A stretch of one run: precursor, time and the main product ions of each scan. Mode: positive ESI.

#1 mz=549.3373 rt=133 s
(81.0700, 46) (109.1010, 22) (135.1156, 38) (147.1164, 39) (159.1138, 31) (213.1612, 35) (251.2009, 21) (255.2074, 21) (256.9645, 21) (267.2092, 25) (271.2026, 40) (381.3129, 110) (399.3242, 245) (417.3363, 999)

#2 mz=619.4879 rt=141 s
(209.1609, 700) (227.1732, 999) (375.3000, 619) (578.2336, 505)

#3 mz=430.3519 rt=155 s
(162.1363, 47) (199.1487, 30) (216.1822, 30) (217.1873, 34) (227.1416, 39) (231.2058, 42) (245.1528, 80) (247.1685, 64) (323.2672, 55) (341.2772, 72) (358.2834, 156) (359.2888, 999) (360.2928, 141) (377.2983, 131)

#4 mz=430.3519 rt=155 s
(259.1727, 28) (323.2666, 37) (341.2774, 24) (342.2752, 26) (358.2825, 386) (359.2885, 999) (360.2906, 94) (377.2987, 747) (378.3022, 87) (395.3067, 24) (430.3455, 24)

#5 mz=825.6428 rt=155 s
(107.0861, 28) (313.2143, 23) (341.2760, 57) (358.2826, 189) (359.2889, 759) (360.2926, 64) (376.2906, 54) (377.2996, 999) (378.3022, 73) (807.6222, 29)

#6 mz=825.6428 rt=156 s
(358.2823, 116) (359.2887, 174) (360.2890, 42) (377.2991, 999) (378.3015, 89) (789.6047, 38) (807.6205, 149) (808.6234, 26) (825.6325, 341)

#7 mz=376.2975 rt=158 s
(107.0835, 34) (110.1031, 96) (157.1007, 56) (186.1391, 43) (202.1366, 39) (221.1834, 37) (227.1473, 44) (231.2044, 38) (245.1543, 132) (261.1841, 52) (321.2443, 51) (341.2733, 47) (358.2776, 46) (359.2874, 999)

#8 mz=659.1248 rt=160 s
(162.1179, 61) (641.2800, 77) (659.1168, 999)

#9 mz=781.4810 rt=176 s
(387.1428, 999)

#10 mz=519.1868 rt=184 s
(89.0602, 999) (184.0676, 302)

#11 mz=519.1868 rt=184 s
(77.0392, 47) (86.0945, 54) (422.3499, 131) (443.1972, 39) (460.1959, 36) (519.1795, 999)

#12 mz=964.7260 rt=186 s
(60.0536, 58) (75.0426, 93) (115.0764, 208) (117.0908, 362) (157.1185, 41) (233.1757, 55) (349.2516, 37) (465.3458, 64) (695.7328, 20) (843.9128, 218) (905.3718, 19) (947.6859, 122) (964.7119, 999)

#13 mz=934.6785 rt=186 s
(87.0437, 999) (101.0948, 38) (117.0890, 57) (145.0895, 51) (203.1308, 36) (917.6330, 23) (934.6650, 934)

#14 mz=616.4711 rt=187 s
(89.0609, 435) (133.0854, 468) (175.1288, 79) (229.2132, 228) (390.2375, 57) (415.2579, 262) (453.1678, 81) (459.2838, 35) (460.2775, 150) (511.3768, 139) (519.1693, 131) (599.4411, 407) (600.4481, 109) (616.4681, 999)

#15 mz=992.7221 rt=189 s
(87.0440, 999) (203.1320, 57) (233.1699, 164) (715.5195, 105)

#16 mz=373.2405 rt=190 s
(254.2459, 245) (268.9927, 465) (269.2679, 999)

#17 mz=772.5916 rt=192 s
(115.0731, 78) (175.1299, 101) (199.1346, 103) (331.1262, 55) (396.2688, 43) (690.8471, 18) (737.4673, 45) (755.5540, 79) (772.5802, 999)

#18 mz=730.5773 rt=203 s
(115.1099, 483) (173.1519, 999) (215.1307, 489) (231.1986, 133) (289.2430, 308) (306.2820, 206) (671.3330, 262) (712.3862, 132)

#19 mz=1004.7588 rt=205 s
(101.0963, 74) (104.1062, 61) (115.0774, 55) (157.1209, 182) (175.1378, 33) (350.2649, 61) (1004.7443, 999)

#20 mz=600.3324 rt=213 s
(71.0875, 21) (86.0968, 23) (89.0604, 20) (104.1069, 332) (105.1122, 35) (133.0869, 51) (437.2061, 116) (438.2091, 25) (459.2484, 66) (460.2492, 22) (518.3221, 999) (519.3212, 107) (540.2964, 28) (541.3044, 22)

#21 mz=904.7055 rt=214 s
(102.0981, 28) (116.1158, 40) (173.1556, 125) (231.1956, 65) (405.3228, 25) (518.3178, 34) (888.6672, 18) (904.6920, 999)

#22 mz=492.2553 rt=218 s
(73.0651, 165) (179.9818, 107) (191.0848, 87) (255.1274, 148) (279.2292, 37) (431.1876, 131) (449.2095, 139) (492.2494, 999)

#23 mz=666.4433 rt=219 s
(86.0962, 112) (184.0731, 160) (566.3416, 37) (666.4358, 999)

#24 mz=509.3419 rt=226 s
(60.0549, 37) (86.0950, 65) (104.1068, 472) (124.9970, 68) (136.1222, 37) (184.0725, 205) (346.3315, 312) (448.2831, 213) (449.2848, 46) (454.2939, 53) (466.2932, 999) (467.3034, 154) (492.3462, 65) (509.3345, 140)

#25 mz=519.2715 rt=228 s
(460.2317, 121) (461.1779, 34) (519.2639, 999)

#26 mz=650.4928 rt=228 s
(83.0863, 20) (86.0959, 46) (87.0434, 29) (133.0856, 130) (151.1485, 41) (177.1617, 48) (184.0739, 999) (185.0757, 35) (307.2084, 27) (307.2636, 779) (308.2701, 59) (315.1360, 24)

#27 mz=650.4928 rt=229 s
(86.1000, 27) (89.0583, 208) (101.0925, 34) (133.0860, 266) (177.1129, 189) (184.0726, 510) (237.1830, 76) (307.2630, 999) (396.3138, 42) (483.3625, 48) (573.3136, 26) (633.4554, 329) (634.4629, 27) (650.4847, 513)

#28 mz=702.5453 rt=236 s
(97.1000, 175) (117.0935, 217) (347.8271, 79) (621.3071, 77) (685.5161, 231) (702.5349, 999)

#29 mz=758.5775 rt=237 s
(69.0328, 231) (71.0860, 343) (89.0629, 56) (133.0657, 378) (283.2651, 999) (740.3970, 65) (742.5239, 123)

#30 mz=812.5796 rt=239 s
(117.0556, 121) (201.1653, 38) (215.1819, 124) (245.1946, 93) (253.1940, 39) (363.3089, 88) (399.3211, 70) (567.4752, 40) (661.5525, 536) (662.5523, 54) (679.5653, 999) (680.5688, 246) (697.5769, 74) (732.6165, 50)

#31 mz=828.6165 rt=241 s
(89.0577, 110) (133.0854, 60) (232.2143, 96) (273.2553, 59) (283.2580, 81) (309.2770, 999) (353.3137, 52) (397.3333, 185) (811.5649, 104) (828.6127, 172)

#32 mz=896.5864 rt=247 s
(104.1062, 548) (200.1328, 64) (283.2652, 55) (284.2671, 172) (465.2116, 70) (465.2386, 199) (487.2792, 221) (488.2813, 86) (546.2334, 98) (546.3537, 999) (547.3538, 174) (562.3292, 49) (568.3358, 103) (896.5751, 219)

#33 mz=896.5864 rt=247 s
(465.2331, 62) (487.2837, 62) (546.3557, 999) (547.3602, 80) (896.5737, 394)

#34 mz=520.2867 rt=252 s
(298.3439, 64) (400.9818, 23) (459.2225, 65) (477.2377, 123) (477.2721, 36) (478.2422, 30) (502.2677, 17) (520.2801, 999)

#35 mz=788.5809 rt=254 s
(89.0592, 107) (121.1019, 45) (215.1257, 92) (253.1938, 60) (254.1959, 39) (381.3158, 84) (619.5396, 87) (637.5568, 531) (638.5562, 86) (655.5641, 999) (656.5700, 207) (673.5677, 98) (674.5788, 39) (708.6099, 50)

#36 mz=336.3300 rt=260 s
(141.0914, 999) (279.2407, 570) (295.1951, 791)

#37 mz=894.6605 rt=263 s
(175.1103, 136) (199.1296, 98) (253.1430, 186) (309.2815, 577) (406.3239, 59) (441.3596, 154) (616.9308, 47) (655.3541, 141) (832.3087, 98) (877.6257, 52) (894.6501, 999)

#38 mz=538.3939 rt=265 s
(60.0794, 488) (104.1075, 999) (173.0968, 194) (184.0777, 257) (209.1179, 194) (376.3266, 227)

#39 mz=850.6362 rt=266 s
(133.0826, 178) (195.1759, 59) (199.1322, 999) (283.2654, 188) (291.2667, 219) (309.2797, 840) (310.2822, 51) (335.2111, 90) (354.3102, 119)

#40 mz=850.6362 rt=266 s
(199.1352, 903) (309.2760, 999) (320.1040, 205) (807.9914, 184)

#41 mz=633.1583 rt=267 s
(109.1010, 57) (223.0678, 70) (268.9973, 54) (329.1891, 72) (357.0644, 103) (358.0706, 29) (633.1491, 999)

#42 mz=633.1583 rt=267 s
(225.0574, 37) (226.0592, 131) (227.0604, 30) (358.0659, 38) (376.1046, 35) (448.1845, 56) (449.1054, 69) (580.3391, 65) (633.1492, 999)

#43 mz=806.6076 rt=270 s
(69.0700, 68) (184.0736, 123) (199.1345, 875) (283.2640, 44) (308.1695, 66) (309.2791, 999) (310.2814, 101) (417.2499, 132) (806.5956, 371)

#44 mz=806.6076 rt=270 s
(119.0859, 74) (184.0749, 71) (217.0984, 203) (225.1451, 51) (283.2595, 119) (309.2794, 620) (331.2076, 88) (655.0244, 110) (806.5974, 999)

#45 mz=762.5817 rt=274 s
(119.0855, 59) (133.0861, 37) (134.1461, 127) (199.1324, 786) (273.1467, 76) (273.2558, 95) (309.2795, 999) (310.2858, 47) (331.2123, 60) (703.3819, 54) (762.5731, 381)

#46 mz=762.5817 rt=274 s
(64.9767, 79) (121.0990, 87) (133.0861, 43) (142.0264, 158) (199.1341, 126) (309.2787, 308) (498.2972, 37) (577.5167, 96) (762.5742, 999)

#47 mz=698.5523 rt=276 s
(89.0601, 359) (311.2993, 185) (312.2952, 184) (353.7509, 94) (355.3251, 49) (470.3306, 116) (682.5126, 134) (698.5458, 999)

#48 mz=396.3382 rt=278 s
(89.0592, 430) (122.9735, 256) (239.1488, 999)

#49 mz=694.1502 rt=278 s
(135.1158, 23) (307.2588, 167) (334.1581, 65) (377.2454, 41) (416.1569, 20) (416.2996, 60) (437.3172, 32) (506.0556, 40) (600.0995, 26) (653.3976, 50) (694.1419, 999)

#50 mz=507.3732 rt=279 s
(251.1300, 161) (507.3671, 999)

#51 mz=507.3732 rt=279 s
(72.0884, 48) (173.0928, 172) (209.1196, 110) (251.1651, 77) (357.2444, 49) (367.3211, 109) (507.3659, 999)

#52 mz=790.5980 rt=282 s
(73.0643, 62) (133.0868, 357) (226.1474, 47) (459.2847, 82) (477.1780, 122) (495.3273, 104) (755.5812, 92) (773.5662, 101) (790.5878, 999)

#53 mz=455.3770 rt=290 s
(64.9767, 240) (209.1182, 999) (415.2679, 91)

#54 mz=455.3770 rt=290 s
(165.0224, 254) (200.1364, 51) (395.3572, 29) (455.3733, 999)

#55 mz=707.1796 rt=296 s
(282.0500, 693) (298.3433, 999) (343.0215, 969) (448.1132, 518) (450.1137, 513)

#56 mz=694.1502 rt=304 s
(463.8568, 93) (535.5068, 26) (676.4590, 81) (694.1458, 999)

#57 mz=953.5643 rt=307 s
(91.0550, 71) (183.0746, 138) (567.2811, 43) (953.5568, 999)

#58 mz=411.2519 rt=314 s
(104.9913, 220) (329.2428, 999) (338.3424, 24)

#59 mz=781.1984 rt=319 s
(87.0416, 295) (283.0469, 297) (284.0478, 210) (343.0062, 160) (357.0686, 190) (359.0674, 210) (360.0656, 999) (373.0991, 217) (429.0838, 324) (508.1109, 236)

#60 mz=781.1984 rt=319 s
(147.0651, 405) (225.0674, 724) (226.0595, 285) (298.0734, 179) (433.0811, 999) (473.2147, 430)

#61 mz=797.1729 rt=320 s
(184.0722, 52) (279.1535, 87) (797.1609, 999)

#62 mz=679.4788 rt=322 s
(292.2372, 96) (335.1594, 200) (381.2623, 55) (516.3165, 83) (679.4702, 999)

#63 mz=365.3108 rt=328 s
(109.0288, 54) (141.1281, 89) (208.1815, 60) (284.2947, 92) (333.2772, 100) (365.3055, 999)

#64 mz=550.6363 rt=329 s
(155.1031, 132) (457.3495, 48) (550.6282, 999)

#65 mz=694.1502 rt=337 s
(184.0769, 135) (197.1507, 93) (283.2794, 137) (607.3950, 160) (694.1431, 999)

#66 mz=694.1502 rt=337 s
(161.1325, 47) (181.0821, 107) (184.0681, 148) (600.0960, 109) (694.1404, 999)

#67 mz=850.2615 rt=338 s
(223.0641, 152) (267.0017, 122) (281.0511, 476) (341.0186, 216) (355.0691, 999) (356.0707, 112) (371.1017, 353) (372.1005, 105) (415.0332, 126) (429.0881, 214) (445.1176, 130) (503.1122, 107) (667.4631, 185) (791.4629, 383)

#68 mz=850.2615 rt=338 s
(223.0642, 210) (250.9657, 106) (281.0526, 356) (309.2776, 100) (355.0700, 741) (371.1010, 999) (429.0884, 312) (445.1181, 757) (503.1118, 130) (577.1281, 105) (667.4681, 112) (791.4618, 330) (815.2130, 218) (850.2534, 467)

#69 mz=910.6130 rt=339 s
(163.1465, 63) (184.0752, 349) (267.9977, 155) (282.0536, 35) (339.2883, 86) (430.0938, 99) (505.0910, 57) (564.0710, 64) (650.5243, 88) (651.5337, 125) (852.5528, 999) (852.5981, 178) (853.5531, 238)

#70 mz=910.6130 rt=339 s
(184.0743, 261) (355.0671, 44) (650.5126, 56) (651.5306, 185) (828.4826, 52) (852.5517, 999) (853.5591, 233) (859.1479, 146)

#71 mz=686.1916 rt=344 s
(122.1053, 54) (184.0744, 58) (206.9929, 39) (208.0328, 70) (223.0627, 381) (255.3001, 51) (266.9998, 186) (281.0509, 400) (282.0551, 129) (297.0830, 71) (355.0691, 999) (356.0695, 265) (371.1027, 220) (429.0909, 143)

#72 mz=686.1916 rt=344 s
(147.0654, 135) (223.0644, 105) (266.9956, 71) (281.0515, 179) (297.0836, 127) (355.0697, 999) (356.0694, 70) (371.1009, 783) (372.0993, 87) (429.0851, 72) (430.0930, 50)

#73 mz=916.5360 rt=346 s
(639.5306, 82) (733.4619, 155) (734.4631, 18) (857.4490, 442) (857.4961, 56) (858.4606, 92) (916.5256, 999)

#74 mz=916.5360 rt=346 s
(91.0543, 914) (564.4467, 452) (639.5370, 864) (733.4551, 137) (857.4421, 999)

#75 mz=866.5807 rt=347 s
(86.0959, 38) (184.0733, 999) (506.3658, 46) (807.4412, 51)

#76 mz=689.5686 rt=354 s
(184.0732, 999) (413.2679, 41) (671.6020, 27) (689.5604, 507)

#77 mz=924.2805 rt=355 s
(223.0624, 136) (267.0062, 69) (281.0526, 456) (282.0487, 50) (341.0184, 200) (355.0691, 999) (356.0745, 57) (371.1010, 590) (429.0903, 366) (430.0892, 39) (445.1193, 318) (476.3203, 66) (504.0996, 35) (783.4282, 88)

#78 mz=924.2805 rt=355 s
(147.0660, 114) (223.0613, 108) (267.0025, 104) (281.0540, 260) (335.1664, 66) (355.0674, 302) (369.1215, 225) (371.1021, 999) (429.0885, 532) (445.1183, 276) (666.5948, 73) (842.5843, 80) (889.2308, 94) (924.2703, 329)

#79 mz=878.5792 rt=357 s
(87.0437, 160) (89.0624, 344) (184.0752, 942) (225.9675, 179) (618.5488, 215) (695.4943, 389) (819.4858, 270) (878.5677, 999)

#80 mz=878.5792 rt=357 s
(86.0965, 293) (146.9810, 187) (743.4484, 31) (878.5663, 999)

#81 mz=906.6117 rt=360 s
(184.0733, 483) (805.5421, 37) (906.5993, 999)

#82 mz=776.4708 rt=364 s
(134.1183, 77) (179.9830, 226) (184.0722, 446) (185.0761, 70) (635.4992, 448) (636.5084, 50) (733.4144, 96) (734.4185, 22) (776.4599, 999)

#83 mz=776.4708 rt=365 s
(107.0845, 148) (179.9811, 54) (184.0737, 163) (448.3669, 43) (635.5037, 714) (733.4080, 99) (776.4632, 999)

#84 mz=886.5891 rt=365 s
(124.9961, 48) (184.0731, 999) (746.9847, 27) (804.5529, 266) (828.5592, 90) (829.5489, 144) (886.5967, 112)

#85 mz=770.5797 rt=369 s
(184.0743, 633) (592.4987, 13) (711.4304, 38) (770.5690, 999)

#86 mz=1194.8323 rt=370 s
(219.1711, 42) (388.3942, 89) (558.8376, 44) (563.2252, 119) (619.2848, 109) (675.3530, 106) (729.2874, 301) (731.4131, 144) (732.4108, 54) (785.3569, 111) (787.4736, 140) (828.5457, 53) (841.4073, 365) (1194.8170, 999)

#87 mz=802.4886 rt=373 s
(109.0999, 85) (161.9722, 135) (179.9826, 117) (184.0746, 137) (661.5167, 51) (759.4397, 215) (802.4788, 999)

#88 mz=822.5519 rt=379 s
(86.0964, 24) (162.9559, 78) (184.0741, 999) (185.0767, 91) (186.0772, 52) (601.5146, 24) (763.4669, 157) (764.4751, 45) (822.5425, 399)

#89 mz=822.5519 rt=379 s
(60.0828, 28) (86.0986, 14) (184.0738, 489) (185.0766, 65) (186.0684, 33) (602.5212, 31) (763.4625, 86) (813.4860, 28) (815.5615, 12) (822.5419, 999)

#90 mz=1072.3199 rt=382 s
(281.0512, 503) (295.1039, 39) (297.0837, 47) (342.0167, 67) (355.0678, 731) (371.0998, 999) (372.1048, 134) (429.0882, 617) (430.0907, 152) (445.1210, 322) (446.1207, 127) (503.1076, 105) (758.5728, 50) (842.5599, 34)

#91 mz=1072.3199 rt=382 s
(221.0844, 54) (341.0185, 127) (355.0692, 258) (356.0697, 60) (371.1025, 999) (429.0887, 571) (430.0875, 107) (445.1191, 357) (446.1203, 57) (503.1024, 173) (504.1074, 94) (577.1258, 181) (667.1696, 89) (1038.2605, 70)

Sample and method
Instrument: 6560 Q-TOF LC/MS
Study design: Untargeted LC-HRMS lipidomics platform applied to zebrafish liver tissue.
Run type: pooled QC
Data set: Lipidomics of zebrafish liver tissues
Tags: lipidomics
MassIVE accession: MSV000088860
